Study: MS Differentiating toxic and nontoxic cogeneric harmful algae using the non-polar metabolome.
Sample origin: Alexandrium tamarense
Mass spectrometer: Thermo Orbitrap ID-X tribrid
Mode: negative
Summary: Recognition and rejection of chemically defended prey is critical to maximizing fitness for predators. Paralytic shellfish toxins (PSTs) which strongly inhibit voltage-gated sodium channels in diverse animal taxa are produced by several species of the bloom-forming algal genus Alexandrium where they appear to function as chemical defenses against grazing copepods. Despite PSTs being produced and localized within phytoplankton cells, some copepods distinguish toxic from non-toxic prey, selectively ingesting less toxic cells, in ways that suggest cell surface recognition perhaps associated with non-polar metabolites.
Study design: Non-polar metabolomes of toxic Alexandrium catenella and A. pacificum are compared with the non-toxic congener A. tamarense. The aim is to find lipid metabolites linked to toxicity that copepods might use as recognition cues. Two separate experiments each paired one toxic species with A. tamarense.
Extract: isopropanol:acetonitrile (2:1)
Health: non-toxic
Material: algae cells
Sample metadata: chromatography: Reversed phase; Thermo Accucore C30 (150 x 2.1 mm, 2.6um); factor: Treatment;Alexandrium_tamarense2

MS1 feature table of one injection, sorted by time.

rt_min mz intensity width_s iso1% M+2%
2.40 640.487 1.1e6 12 - -
2.40 683.510 1.0e6 9 48 -
2.40 327.290 1.0e6 4 - -
2.40 942.595 1.0e6 3 78 -
2.40 455.302 9.6e5 3 - -
2.40 707.510 9.6e5 9 39 -
2.40 353.306 9.5e5 3 - -
2.40 566.328 8.8e5 3 - -
2.40 737.521 8.7e5 23 51 -
2.40 498.389 8.6e5 3 - -
2.40 563.431 8.6e5 7 - -
2.40 471.397 8.5e5 5 - -
2.40 721.526 8.5e5 16 - -
2.40 969.504 8.3e5 4 61 -
2.40 173.435 7.9e5 16 - -
2.40 739.537 7.9e5 15 65 -
2.40 795.563 7.7e5 6 42 -
2.40 538.421 7.5e5 14 - -
2.40 663.484 7.1e5 15 50 -
2.40 809.579 6.8e5 7 - -
2.40 869.473 6.5e5 7 49 -
2.40 767.568 6.5e5 15 58 -
2.40 585.364 5.9e5 3 - -
2.40 413.364 5.7e5 5 - -
2.40 556.429 5.5e5 13 - -
2.40 755.532 5.3e5 26 - -
2.40 321.207 5.2e5 2 - -
2.40 726.524 5.2e5 6 - -
2.40 763.537 4.8e5 12 - -
2.40 811.558 4.7e5 12 - -
2.40 807.563 4.6e5 14 - -
2.40 835.594 4.6e5 6 - -
2.40 849.501 4.5e5 7 - -
2.40 707.420 4.4e5 9 - -
2.40 585.473 4.3e5 13 - -
2.40 797.579 4.0e5 18 - -
2.40 401.291 3.9e5 6 - -
2.40 341.269 3.8e5 4 - -
2.40 678.503 3.6e5 6 - -
2.40 647.489 3.3e5 11 - -
2.40 405.265 3.1e5 3 - -
2.41 709.526 1.2e6 16 49 -
2.41 593.442 1.2e6 23 33 -
2.41 697.526 1.2e6 15 48 -
2.41 635.489 1.1e6 13 37 -
2.41 855.490 8.9e5 7 53 -
2.41 765.552 7.8e5 10 - -
2.41 857.506 7.8e5 6 57 -
2.41 577.447 7.4e5 10 - -
2.41 649.468 7.2e5 14 - -
2.41 624.456 6.9e5 22 - -
2.41 685.435 6.8e5 2 - -
2.41 793.547 6.2e5 14 - -
2.41 399.312 6.1e5 4 - -
2.41 575.362 5.9e5 2 - -
2.41 694.498 5.7e5 6 - -
2.41 889.499 5.4e5 4 - -
2.41 691.515 5.3e5 9 - -
2.41 823.594 4.9e5 16 - -
2.41 843.428 4.8e5 6 64 -
2.41 821.579 4.4e5 13 - -
2.41 533.422 4.3e5 6 - -
2.41 805.584 3.0e5 7 - -
2.41 725.463 3.0e5 4 - -
2.41 613.504 2.7e5 9 - -
2.42 529.368 1.2e6 6 34 -
2.42 669.495 9.7e5 14 - -
2.42 397.369 9.4e5 6 - -
2.42 779.568 7.2e5 13 - -
2.42 655.515 6.8e5 7 - -
2.42 735.542 6.7e5 17 58 -
2.42 513.453 5.7e5 5 - -
2.42 839.589 5.0e5 9 - -
2.42 777.552 4.9e5 12 - -
2.42 865.605 4.7e5 12 - -
2.42 811.594 4.6e5 15 - -
2.42 837.573 4.4e5 7 - -
2.42 851.589 4.2e5 13 - -
2.42 863.436 4.0e5 7 - -
2.42 768.535 4.0e5 14 - -
2.42 733.526 3.2e5 11 - -
2.43 693.548 1.2e6 3 41 -
2.43 725.521 9.3e5 15 - -
2.43 391.262 9.1e5 4 - -
2.43 584.461 9.0e5 18 - -
2.43 590.369 8.4e5 2 - -
2.43 641.499 8.3e5 12 40 -
2.43 627.484 7.1e5 16 37 -
2.43 508.410 6.3e5 11 - -
2.43 739.573 6.2e5 15 - -
2.43 591.463 5.9e5 15 - -
2.43 556.466 4.9e5 6 - -
2.43 823.558 4.5e5 3 - -
2.43 571.457 4.5e5 14 - -
2.43 879.621 4.4e5 5 - -
2.43 825.574 4.4e5 24 - -
2.43 471.333 4.1e5 7 - -
2.44 379.158 9.5e5 3 - -
2.44 913.561 9.3e5 2 71 -
2.44 545.363 9.3e5 6 33 38
2.44 1005.543 8.4e5 6 66 -
2.44 711.542 7.4e5 12 - -
2.44 724.545 7.1e5 8 - -
2.44 959.566 7.0e5 3 68 -
2.44 677.500 6.6e5 14 - -
2.44 511.429 6.2e5 9 - -
2.44 605.478 5.4e5 12 - -
2.44 455.211 5.3e5 2 - -
2.44 434.305 4.8e5 6 - -
2.44 766.556 4.5e5 19 - -
2.44 159.975 4.5e5 6 - -
2.44 713.521 4.3e5 15 - -
2.44 867.559 4.2e5 5 - -
2.44 431.330 3.9e5 3 - -
2.44 821.485 3.3e5 13 - -
2.44 599.489 3.0e5 3 - -
2.45 810.501 1.2e6 3 59 -
2.45 746.470 4.8e5 3 - -
2.45 576.354 4.6e5 3 - -
2.45 754.556 3.8e5 18 - -
2.45 665.406 3.6e5 8 - -
2.46 444.333 5.4e5 2 - -
2.47 299.259 1.3e6 4 - -
2.47 621.377 4.6e5 4 - -
2.47 465.302 4.3e5 3 - -
2.47 890.564 3.9e5 4 - -
2.48 891.515 1.3e6 4 59 -
2.48 908.575 2.2e5 4 - -
2.49 948.585 1.3e6 7 66 -
2.49 932.590 5.6e5 6 69 -
2.49 427.379 2.5e5 7 - -
2.49 750.561 2.2e5 3 - -
2.50 841.580 1.1e6 4 50 -
2.50 848.553 6.6e5 6 53 -
2.50 808.477 6.1e5 4 - -
2.50 845.471 5.1e5 6 - -
2.50 485.349 4.3e5 3 - -
2.50 899.517 3.1e5 6 - -
2.50 656.482 2.4e5 7 - -
2.50 477.396 2.0e5 2 - -
2.51 657.376 9.7e5 3 46 -
2.51 701.402 7.2e5 3 44 -
2.51 631.396 5.1e5 4 - -
2.51 325.275 4.2e5 7 - -
2.51 403.264 4.2e5 3 - -
2.51 1062.926 3.2e5 5 - -
2.51 613.395 2.9e5 6 - -
2.51 832.558 2.8e5 6 - -
2.51 805.490 2.4e5 7 - -
2.51 606.482 2.3e5 5 - -
2.51 592.466 2.1e5 9 - -
2.52 765.435 1.2e6 3 42 -
2.52 313.275 1.1e6 4 23 -
2.52 517.310 1.0e6 3 33 30
2.52 525.254 7.3e5 3 - -
2.52 564.354 6.8e5 5 - -
2.52 409.369 4.7e5 7 - -
2.52 353.306 3.3e5 7 - -
2.52 764.576 2.9e5 3 - -
2.52 598.513 1.7e5 6 - -
2.52 692.519 1.7e5 6 - -
2.52 498.425 1.0e6 15 - -
2.52 657.354 8.6e5 3 - -
2.52 807.494 4.6e5 3 - -
2.52 667.421 4.6e5 9 53 -
2.52 537.323 3.6e5 2 - -
2.52 819.599 3.1e5 12 - -
2.52 543.384 2.8e5 8 - -
2.52 853.641 2.5e5 3 - -
2.52 311.259 2.3e5 6 - -
2.52 909.668 1.8e5 6 - -
2.52 578.450 1.7e5 5 - -
2.53 443.338 2.5e5 6 - -
2.53 369.337 2.4e5 6 - -
2.53 582.518 2.2e5 9 - -
2.53 411.384 2.0e5 5 - -
2.53 735.505 1.8e5 3 - -
2.54 523.474 7.9e5 9 - -
2.54 465.359 3.2e5 5 - -
2.54 670.534 2.7e5 10 - -
2.54 1137.586 2.5e5 3 - -
2.54 852.629 2.0e5 3 - -
2.55 491.411 1.0e6 7 36 -
2.55 499.365 9.6e5 4 26 -
2.55 839.564 9.2e5 5 45 -
2.55 772.500 4.7e5 3 - -
2.55 805.478 4.0e5 3 - -
2.55 855.595 2.8e5 3 57 -
2.55 671.391 2.6e5 2 - -
2.56 685.432 1.0e6 4 47 -
2.56 641.107 1.0e6 3 32 29
2.56 841.475 4.3e5 8 76 -
2.56 707.474 2.5e5 3 - -
2.56 961.517 2.4e5 2 - -
2.56 525.444 2.3e5 4 - -
2.56 609.400 1.7e5 3 - -
2.57 843.490 6.0e5 7 52 -
2.57 710.436 4.7e5 7 - -
2.57 522.462 3.8e5 7 - -
2.57 876.585 3.6e5 7 - -
